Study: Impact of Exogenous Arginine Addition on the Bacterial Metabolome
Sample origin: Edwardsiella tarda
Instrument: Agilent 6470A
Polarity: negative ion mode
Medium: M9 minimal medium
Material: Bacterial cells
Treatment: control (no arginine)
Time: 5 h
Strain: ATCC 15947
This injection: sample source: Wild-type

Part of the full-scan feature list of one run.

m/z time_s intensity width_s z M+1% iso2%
167.0313 318 1.1e6 4 - - -
273.0336 318 1.0e6 4 - - -
541.2283 318 9.3e5 4 2 64 -
678.8101 318 8.3e5 4 2 93 -
339.0570 318 6.4e5 4 - - -
624.6158 318 6.1e5 8 2 67 -
393.1413 318 5.5e5 4 - - -
617.3304 318 4.9e6 4 1 36 -
757.3858 318 2.7e6 4 1 42 -
861.0314 318 1.8e6 15 1 33 -
1083.4654 318 9.6e5 6 1 64 -
751.5738 318 9.5e5 4 - - -
639.3129 318 8.8e5 4 - - -
537.2357 318 8.6e5 4 - - -
487.2393 318 6.5e5 4 - - -
509.1875 318 6.3e5 4 - - -
779.3661 318 6.2e5 3 - - -
700.3634 318 5.9e5 4 - - -
1026.4418 318 5.8e5 4 - - -
687.3684 319 5.2e6 4 1 36 -
487.1147 319 2.9e6 4 1 21 -
693.3100 319 2.0e6 4 1 35 -
747.4037 319 1.7e6 4 1 44 -
403.1614 319 1.6e6 4 1 20 -
925.3969 319 1.5e6 4 1 53 -
453.0815 319 1.2e6 7 - - -
572.5687 319 1.1e6 5 2 39 -
134.8934 319 1.1e6 33 - - -
823.9122 319 9.3e5 4 2 81 -
947.9737 319 7.1e5 4 2 111 -
772.3839 319 6.7e5 6 - - -
788.3430 319 6.7e5 4 - - -
709.3509 319 5.6e5 4 - - -
821.1892 320 5.2e6 3 1 30 11
452.0099 320 3.7e6 5 1 15 -
498.0155 320 3.6e6 5 - - -
379.0701 320 3.2e6 5 - - -
544.0215 320 2.9e6 5 1 24 -
401.4912 320 2.6e6 3 - - -
455.0970 320 2.5e6 6 1 22 -
396.7291 320 2.5e6 3 - - -
176.9970 320 2.4e6 26 - - -
535.0741 320 2.3e6 5 - - -
143.0336 320 1.9e6 5 - - -
825.4496 320 1.6e6 4 1 45 -
557.0562 320 1.5e6 5 - - -
235.0033 320 1.4e6 19 - - -
723.2963 320 1.3e6 4 1 42 -
519.9981 320 1.3e6 5 - - -
356.0802 320 1.3e6 5 - - -
529.0562 320 1.3e6 5 - - -
687.2962 320 1.2e6 4 - - -
682.3053 320 1.2e6 3 - - -
100.0254 320 1.2e6 5 - - -
769.3162 320 1.1e6 4 - - -
774.3636 320 9.8e5 4 1 43 -
843.1711 320 9.5e5 4 - - -
525.3391 320 9.5e5 4 - - -
852.1174 320 8.5e5 3 - - -
630.0638 320 8.0e5 4 - - -
580.2262 320 7.9e5 4 - - -
370.0266 320 7.6e5 4 - - -
437.0858 320 7.4e5 5 - - -
429.0462 320 6.9e5 4 - - -
422.1927 320 6.3e5 5 - - -
560.2097 320 5.9e5 3 - - -
302.9904 320 5.6e5 5 - - -
361.0599 320 5.4e5 5 - - -
499.0240 320 3.6e6 4 1 19 -
457.0571 320 3.2e6 5 1 15 41
489.0679 320 2.1e6 5 - - -
650.3158 320 1.7e6 4 1 37 -
447.0568 320 1.5e6 5 - - -
617.2208 320 8.2e5 4 - - -
323.1002 320 7.2e5 4 - - -
455.0168 320 6.4e5 4 - - -
539.0177 320 6.4e5 4 - - -
609.2517 321 3.7e6 4 1 33 -
408.1765 321 2.0e6 5 1 24 -
436.2543 321 1.4e6 20 - - -
721.2773 321 1.4e6 4 - - -
629.3504 321 1.1e6 4 1 33 -
613.3146 321 7.2e5 3 - - -
399.1475 321 2.4e6 5 - - -
471.1470 321 6.6e5 4 - - -
298.1769 321 5.9e5 4 - - -
207.0293 321 5.4e5 4 - - -
624.4089 322 3.6e6 4 1 33 -
483.6190 322 1.1e6 4 - - -
691.2684 322 1.1e6 3 - - -
461.2392 322 1.1e6 4 - - -
425.1423 322 9.2e5 5 - - -
1017.5370 322 8.7e5 3 2 111 -
446.1665 322 7.2e5 4 - - -
395.2197 322 6.8e5 28 - - -
311.0888 322 6.8e5 5 - - -
364.1512 322 6.2e5 4 - - -
609.2237 322 5.8e5 3 - - -
109.0282 322 5.5e5 4 - - -
160.0253 322 5.5e5 3 - - -
389.1463 322 5.4e5 3 - - -
138.0548 323 4.7e6 4 1 8 -
134.0459 323 3.8e6 5 - - -
770.3338 323 2.6e6 4 1 38 -
624.3363 323 2.5e6 4 1 43 -
495.6242 323 2.0e6 6 2 50 -
182.0448 323 1.5e6 4 - - -
390.2032 323 1.3e6 5 - - -
222.9828 323 9.6e5 21 - - -
801.3475 323 8.4e5 4 - - -
250.0329 323 6.8e5 4 - - -
633.2973 323 6.1e5 7 - - -
735.3537 323 5.5e5 4 - - -
656.3613 323 5.4e5 3 - - -
544.2616 323 1.5e6 4 1 30 -
117.0544 323 1.1e6 5 - - -
487.2573 323 7.4e5 5 - - -
166.9951 323 7.3e5 16 - - -
671.3253 323 7.2e5 4 - - -
201.0760 323 6.8e5 5 - - -
406.1971 323 5.7e5 4 - - -
302.9839 324 3.1e6 5 1 22 -
118.9912 324 2.0e6 16 - - -
678.3467 324 1.0e6 4 - - -
203.0917 324 6.9e5 4 - - -
1012.0374 324 6.4e5 4 2 102 -
362.9520 324 6.3e5 4 - - -
313.0994 324 5.4e5 2 - - -
277.1224 324 2.2e6 4 - - -
381.0889 324 2.0e6 5 - - -
390.1673 324 1.1e6 5 - - -
573.2680 324 8.5e5 4 - - -
371.2295 324 7.4e5 4 - - -
778.8688 324 6.2e5 5 2 73 -
209.0034 325 4.3e6 25 - - -
207.9304 325 3.9e6 45 - - -
628.2588 325 2.9e6 4 1 30 -
375.1307 325 2.3e6 4 1 17 -
421.1363 325 1.9e6 4 1 19 -
512.2720 325 1.5e6 4 - - -
136.0392 325 1.2e6 8 - - -
571.3088 325 8.0e5 4 - - -
204.9922 325 7.9e5 21 - - -
118.0285 325 6.3e5 5 - - -
138.0184 325 5.6e5 6 - - -
162.9813 326 3.3e6 18 - - -
255.0885 326 3.1e6 5 1 16 -
499.1235 326 2.6e6 5 1 20 -
518.2618 326 2.1e6 4 1 29 -
363.1196 326 2.0e6 4 - - -
484.2774 326 2.0e6 5 1 30 -
552.2287 326 1.9e6 4 1 37 -
502.3039 326 1.6e6 7 1 26 -
813.4014 326 1.1e6 4 1 45 -
302.1508 326 9.7e5 4 - - -
172.0970 326 9.7e5 4 - - -
598.2843 326 9.6e5 5 - - -
216.9924 326 9.4e5 32 - - -
145.0068 326 9.2e5 21 - - -
120.9894 326 8.4e5 38 - - -
199.0017 326 8.1e5 32 - - -
285.9081 326 8.0e5 44 - - -
492.2828 326 7.5e5 4 - - -
502.2874 326 7.1e5 4 - - -
389.1824 326 6.1e5 6 - - -
332.1612 326 5.6e5 5 - - -
583.3097 326 3.4e6 4 1 24 -
592.2625 326 2.8e6 4 1 31 -
373.1151 326 2.6e6 4 1 22 -
179.0342 326 1.7e6 4 - - -
257.0678 326 1.6e6 4 - - -
419.1206 326 1.5e6 4 - - -
380.1802 326 1.2e6 4 - - -
501.2676 326 1.2e6 4 - - -
401.2400 326 1.2e6 4 - - -
263.1399 326 1.1e6 4 - - -
233.9301 326 7.3e5 42 - - -
362.1721 326 7.2e5 4 - - -
385.2454 326 6.5e5 4 - - -
806.9124 327 2.4e6 4 2 102 -
428.2508 327 2.0e6 5 1 21 -
283.0834 327 1.4e6 5 - - -
151.0390 327 1.4e6 4 - - -
394.1956 327 9.6e5 5 - - -
343.1982 327 6.8e5 6 - - -
283.0698 327 2.7e6 4 - - -
556.2981 327 2.1e6 4 1 34 -
756.3912 327 1.3e6 5 1 47 -
812.3816 327 1.2e6 4 - - -
544.2990 327 1.1e6 4 - - -
171.0918 327 1.1e6 4 - - -
241.0727 327 1.0e6 7 - - -
233.1026 327 9.0e5 4 - - -
240.9737 327 8.2e5 14 - - -
196.9834 327 6.9e5 16 - - -
458.2621 327 6.5e5 5 - - -
356.1474 327 6.4e5 7 - - -
149.0233 328 2.6e6 4 - - -
515.2829 328 2.6e6 4 1 21 -
489.2716 328 1.7e6 4 1 29 -
878.4363 328 1.3e6 4 1 47 -
856.9480 328 1.2e6 4 - - -
492.2096 328 1.0e6 4 - - -
867.4962 328 1.0e6 4 1 42 -
704.3272 328 9.6e5 4 1 50 -
500.2723 328 8.1e5 12 - - -
687.3332 328 8.1e5 5 - - -
471.2816 328 6.6e5 4 - - -
286.1769 328 6.5e5 4 - - -
529.2624 328 6.3e5 11 - - -
243.1710 329 2.5e6 5 - - -
527.2121 329 2.5e6 5 1 29 -
169.9907 329 1.3e6 4 - - -
126.0007 329 1.2e6 4 - - -
217.0122 329 8.2e5 6 - - -
213.9632 329 5.9e5 6 - - -
295.9113 329 2.8e6 4 - - -
344.1823 329 2.6e6 5 1 19 -
273.1454 329 8.0e5 4 - - -
575.7967 329 6.8e5 3 - - -
300.1924 329 6.4e5 4 - - -
405.1411 329 5.6e5 5 - - -
229.0128 329 5.5e5 16 - - -
631.3476 330 3.7e6 4 1 36 -
697.3535 330 2.5e6 4 1 35 -
584.7844 330 2.4e6 4 2 56 -
684.3580 330 2.0e6 5 1 34 -
912.4706 330 1.5e6 4 1 52 -
1170.5783 330 1.3e6 4 1 55 -
599.3408 330 8.7e5 4 - - -
589.2627 330 7.8e5 3 - - -
541.2986 330 7.7e5 4 - - -
653.3296 330 7.6e5 4 - - -
432.0962 330 7.5e5 6 - - -
773.3873 330 6.6e5 7 - - -
366.1642 330 6.1e5 4 - - -
445.2301 330 6.0e5 10 - - -
369.1775 330 5.9e5 4 - - -
196.9941 330 5.7e5 3 - - -
221.0449 330 2.1e6 4 - - -
1042.5196 330 1.7e6 4 1 58 -
615.3361 330 1.5e6 4 1 30 -
212.0533 330 1.3e6 5 - - -
1014.5035 330 1.2e6 4 - - -
401.2037 330 7.6e5 5 - - -
383.2297 330 7.4e5 5 - - -
392.1825 330 7.3e5 7 - - -
499.2894 330 6.6e5 9 - - -
183.0066 330 5.8e5 27 - - -
411.2609 331 2.6e6 4 1 23 -
506.7464 331 2.0e6 4 2 50 -
486.2356 331 1.5e6 4 1 35 -
145.0494 331 1.3e6 6 - - -
294.9514 331 1.0e6 6 - - -
443.2508 331 9.8e5 6 - - -
600.3369 331 8.0e5 7 - - -
972.4665 331 7.3e5 4 - - -
447.2243 331 7.2e5 4 - - -
159.0652 332 5.0e6 4 - - -
372.1424 332 1.7e6 5 - - -
464.2066 332 1.5e6 3 - - -
427.2555 332 1.5e6 9 - - -
272.9802 332 1.5e6 15 - - -
329.1363 332 1.2e6 4 - - -
181.0470 332 9.6e5 4 - - -
215.0916 332 8.1e5 6 - - -
243.0481 332 6.8e5 3 - - -
472.2408 332 6.8e5 13 - - -
682.3788 332 6.5e5 4 - - -
533.7632 332 5.6e5 2 - - -
530.2830 332 3.3e6 4 1 29 -
449.1955 332 3.2e6 5 1 18 -
989.4613 332 1.7e6 4 1 59 -
901.4299 332 1.4e6 4 1 47 -
217.1187 332 1.4e6 4 - - -
146.0810 332 1.1e6 4 - - -
663.2054 332 9.4e5 4 - - -
1015.5071 332 8.4e5 4 - - -
417.1776 332 8.2e5 4 - - -
515.1287 332 7.9e5 3 - - -
464.0550 332 7.5e5 3 - - -
338.1717 332 6.6e5 4 - - -
194.0450 332 6.3e5 3 - - -
552.2653 332 5.8e5 3 - - -
199.0606 332 5.5e5 3 - - -
378.1666 333 3.8e6 4 1 17 -
451.0842 333 2.2e6 4 - - -
359.1244 333 1.8e6 4 - - -
498.2927 333 1.6e6 5 - - -
618.2964 333 1.4e6 4 - - -
503.2873 333 1.4e6 4 - - -
328.2237 333 1.4e6 6 - - -
143.0702 333 1.2e6 6 - - -
587.3052 333 9.4e5 7 - - -
413.1149 333 8.7e5 4 - - -
241.1187 333 7.8e5 5 - - -
400.1490 333 7.7e5 3 - - -
1060.4967 333 7.7e5 2 - - -
524.3082 333 7.6e5 5 - - -
382.1285 333 7.2e5 3 - - -
185.0063 333 5.7e5 9 - - -
433.1251 333 5.4e5 3 - - -
614.3517 333 2.9e6 4 - - -
142.9913 333 2.6e6 30 - - -
429.2348 333 1.9e6 5 - - -
311.9570 333 1.6e6 4 - - -
297.9776 333 1.5e6 4 - - -
868.4391 333 1.4e6 5 2 109 -
147.0439 333 1.3e6 5 - - -
1117.5193 333 1.3e6 4 1 55 -
371.2294 333 1.3e6 6 - - -
299.0781 333 1.1e6 4 - - -
740.3800 333 1.0e6 3 2 64 -
558.2544 333 9.6e5 4 - - -
435.1881 333 8.2e5 3 - - -
644.3256 333 6.9e5 7 - - -
743.3597 333 5.6e5 3 - - -
836.3788 334 1.9e6 4 1 38 -
465.1442 334 1.5e6 4 - - -
220.9540 334 1.3e6 4 - - -
343.1157 334 1.3e6 5 - - -
558.2778 334 1.3e6 4 - - -
772.3863 334 1.1e6 9 - - -
673.3416 334 8.3e5 4 - - -
391.1254 334 7.7e5 5 - - -
385.2451 334 7.6e5 2 - - -
217.1074 334 6.4e5 8 - - -
454.2667 335 5.2e6 8 1 24 -
178.0499 335 2.5e6 5 - - -
287.0782 335 1.8e6 7 - - -
186.9815 335 1.8e6 17 - - -
610.3567 335 1.7e6 4 - - -
489.2714 335 1.5e6 4 - - -
175.0391 335 1.2e6 5 - - -
557.6839 335 1.2e6 4 - - -
185.0268 335 1.1e6 6 - - -
408.2110 335 1.0e6 4 - - -
189.0165 335 8.4e5 7 - - -
158.9862 335 8.0e5 38 - - -
455.0969 335 7.5e5 8 - - -
529.1736 335 7.3e5 2 - - -
153.0183 335 6.6e5 4 - - -
528.3030 335 6.1e5 3 - - -
546.2774 335 6.0e5 2 - - -
125.0007 335 5.5e5 20 - - -
516.2667 335 3.5e6 4 1 24 -
384.1424 335 2.7e6 5 - - -
285.0909 335 2.5e6 4 - - -
265.0302 335 1.9e6 9 - - -
281.1002 335 1.6e6 5 - - -
468.2459 335 1.5e6 4 - - -
357.2139 335 1.3e6 5 - - -
180.9911 335 1.3e6 13 - - -
306.0036 335 1.1e6 5 - - -
544.2626 335 9.4e5 4 - - -
583.3092 335 8.7e5 3 - - -
319.9828 335 8.7e5 7 - - -
353.0782 335 8.6e5 4 - - -
330.2029 335 7.7e5 4 - - -
468.2820 335 7.6e5 10 - - -
259.0133 335 6.7e5 4 - - -
712.3903 335 6.3e5 2 - - -
368.1474 336 4.8e6 5 1 15 -
722.3373 336 4.0e6 4 1 37 -
508.2380 336 3.4e6 4 1 22 -
485.2975 336 2.8e6 4 1 26 -
657.3466 336 2.3e6 4 1 36 -
218.0485 336 1.5e6 4 - - -
1071.5352 336 1.5e6 3 1 56 -
171.0062 336 1.2e6 46 - - -
451.1457 336 1.2e6 7 - - -
436.1350 336 9.4e5 5 - - -
535.2606 336 9.3e5 4 - - -
468.1609 336 8.7e5 5 - - -
187.0133 336 8.2e5 6 - - -
445.2097 336 7.6e5 4 - - -
436.1719 336 7.4e5 2 - - -
224.0557 336 7.0e5 3 - - -
557.2936 336 6.5e5 6 - - -
457.2661 336 6.3e5 4 - - -
514.2874 336 6.2e5 3 - - -
744.3199 336 5.7e5 2 - - -
576.2708 337 3.4e6 4 2 51 -
1153.5518 337 3.4e6 4 1 55 20
469.2662 337 2.1e6 4 - - -
300.1924 337 1.1e6 5 - - -
1000.4980 337 9.6e5 7 - - -
247.0027 337 9.5e5 8 - - -
1082.5150 337 8.9e5 2 - - -
254.1005 337 8.8e5 3 - - -
425.2762 337 7.5e5 5 - - -
1175.5341 337 6.7e5 3 - - -
675.3365 337 6.6e5 3 - - -
101.0595 337 6.1e5 4 - - -
445.2297 337 5.5e5 3 - - -
192.9919 337 5.4e5 28 - - -
372.2134 337 2.1e6 8 1 21 62
151.0389 337 2.0e6 5 - - -
397.2450 337 1.7e6 10 - - -
113.0595 337 1.5e6 4 - - -
